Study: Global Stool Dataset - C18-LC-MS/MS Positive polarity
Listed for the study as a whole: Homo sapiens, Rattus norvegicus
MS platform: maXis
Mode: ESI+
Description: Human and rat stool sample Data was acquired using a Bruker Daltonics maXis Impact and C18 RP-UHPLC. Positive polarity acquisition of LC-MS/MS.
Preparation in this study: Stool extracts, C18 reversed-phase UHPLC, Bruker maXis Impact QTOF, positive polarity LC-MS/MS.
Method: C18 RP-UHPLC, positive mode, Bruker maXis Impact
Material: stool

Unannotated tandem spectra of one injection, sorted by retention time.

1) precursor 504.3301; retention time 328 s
0-8%: 502.3169, 488.3254, 487.3247, 469.3126, 420.1984, 355.2616, 353.2479, 344.1689, 343.1636, 301.2156, 233.1587, 220.1337, 213.1211, 206.1162, 194.1192, 187.1455, 180.1013, 168.1041, 164.1075, 161.1304, 145.0971, 139.1135, 128.1082, 124.0767, 120.0813
8-33%: 486.3188, 468.3081
33-100%: 504.3300

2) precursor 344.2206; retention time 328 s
8-33%: 342.2080, 288.1604, 254.2005, 235.1154, 227.0334, 225.1244, 217.1276, 212.1647, 211.1475, 200.0723, 189.0557, 183.1194, 182.1173, 173.1288, 159.0893, 156.1031, 145.1044, 132.0797, 114.0555, 110.0957, 110.0611, 106.0718, 103.0537, 98.0596
33-100%: 344.2186, 194.1532, 138.0908, 105.0697

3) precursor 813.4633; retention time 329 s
8-33%: 810.4419, 303.1699, 235.1684, 221.0953, 219.1749, 203.1750
33-100%: 458.3659, 457.3654, 439.3574, 421.3453, 418.2156, 417.2141, 409.3172, 408.3089, 355.2589, 288.1318, 284.1960, 229.1525, 227.1759, 221.1895, 213.1205, 197.1265, 189.1604, 180.1022, 169.1319, 141.0166, 120.0789, 109.1007

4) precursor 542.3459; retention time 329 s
8-33%: 524.3265, 523.2261, 506.3249, 496.2992, 489.2960, 397.1720, 359.1473, 344.1671, 337.2529, 271.1654, 261.1211, 255.1366, 252.1203, 250.1021, 247.1658, 233.1257, 207.1167, 180.0993, 175.0754, 163.1209, 159.0895, 136.0771
33-100%: 542.3441, 343.1662, 303.1727, 245.1519, 217.1165, 166.0859

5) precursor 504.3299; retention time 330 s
0-8%: 502.3637, 501.2977, 488.3280, 470.3184, 469.3112, 344.1660, 343.1627, 313.2092, 301.2112, 279.1689, 235.1422, 225.1606, 220.1320, 207.1239, 180.0991, 169.0993, 166.0869, 158.1170, 147.1151, 144.0765, 133.0997, 130.0855, 120.0810, 107.0848
8-33%: 487.3225, 486.3199, 468.3087
33-100%: 504.3300

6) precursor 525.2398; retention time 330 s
0-8%: 523.2051, 355.2569, 302.1709, 175.0738, 116.0688
8-33%: 351.2296, 343.1636, 315.1344, 303.1670, 295.0939, 288.1422, 273.0753, 272.0720, 244.0814, 233.0874, 208.0412, 195.1577, 180.1030, 166.0840, 166.0294, 160.1145, 140.0163, 136.0754, 120.0824, 110.0967
33-100%: 525.2379, 194.1533, 138.0900

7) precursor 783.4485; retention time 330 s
8-33%: 781.3693, 559.2689, 440.3605, 413.1785, 409.3415, 329.2951, 316.1566, 263.1976, 229.1529, 229.1187, 221.1869, 219.1706, 215.1778, 213.1210, 207.1738, 204.0850, 187.1490, 173.1297, 166.0866, 165.0718, 163.1435, 159.0276, 141.0177, 135.1149
33-100%: 458.3659, 457.3644, 439.3560, 421.3454

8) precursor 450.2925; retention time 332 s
0-8%: 448.2757, 432.2811, 299.1397, 212.1344, 209.1285, 176.1031, 173.0967, 171.0963, 159.1148, 153.1021, 139.1107, 137.0563, 134.0282, 130.0839, 124.0759, 121.0984, 91.0531
8-33%: 405.2932, 343.1644, 293.2099, 257.0801, 211.1300, 166.0861, 119.0846
33-100%: 450.2921, 404.2892, 156.0756, 110.0704

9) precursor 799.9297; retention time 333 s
0-8%: 584.3456, 572.2972, 471.2598, 416.2395, 413.2359, 355.2609, 329.1788, 315.1650, 239.1736, 226.1173, 211.1767, 197.1255, 129.1003
8-33%: 687.3170, 583.3408, 470.2562, 442.2586, 399.2183, 357.1711, 300.1511, 288.1552, 284.1942, 244.1266, 229.1160, 218.1178, 171.1089, 143.1169
33-100%: 217.1155

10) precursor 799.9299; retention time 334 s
0-8%: 688.3277, 687.3193, 572.2959, 531.2712, 471.2603, 467.2776, 413.2415, 399.2227, 373.1696, 358.1750, 355.2608, 286.1371, 199.1087
8-33%: 583.3434, 470.2562, 442.2640, 357.1724, 300.1503, 288.1510, 284.1968, 244.1249, 244.0936, 229.1189, 218.1183, 171.1101, 143.1158, 129.1010
33-100%: 217.1164

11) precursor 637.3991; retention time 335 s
8-33%: 637.3904, 635.3829, 635.3201, 548.3778, 547.3710, 545.3535, 508.3152, 466.2303, 465.2215, 394.2728, 388.2747, 353.2416, 344.1612, 303.1675, 301.1524, 215.1115, 213.1211, 196.0958, 183.1134, 180.1000, 175.1148, 166.0822, 159.0908, 120.0775
33-100%: 406.2898, 343.1617, 232.1165, 214.1051

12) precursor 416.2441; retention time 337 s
8-33%: 353.1743, 307.1636, 301.2181, 292.1119, 291.1063, 289.1229, 283.1730, 272.1159, 258.1062, 250.1274, 238.1546, 225.1578, 160.0707, 156.0789, 152.1071, 149.1325, 147.1193, 145.0999, 134.0976, 131.0859, 120.0805, 119.0486
33-100%: 343.1628, 294.1330, 290.1000, 180.0987, 166.0853, 157.0973
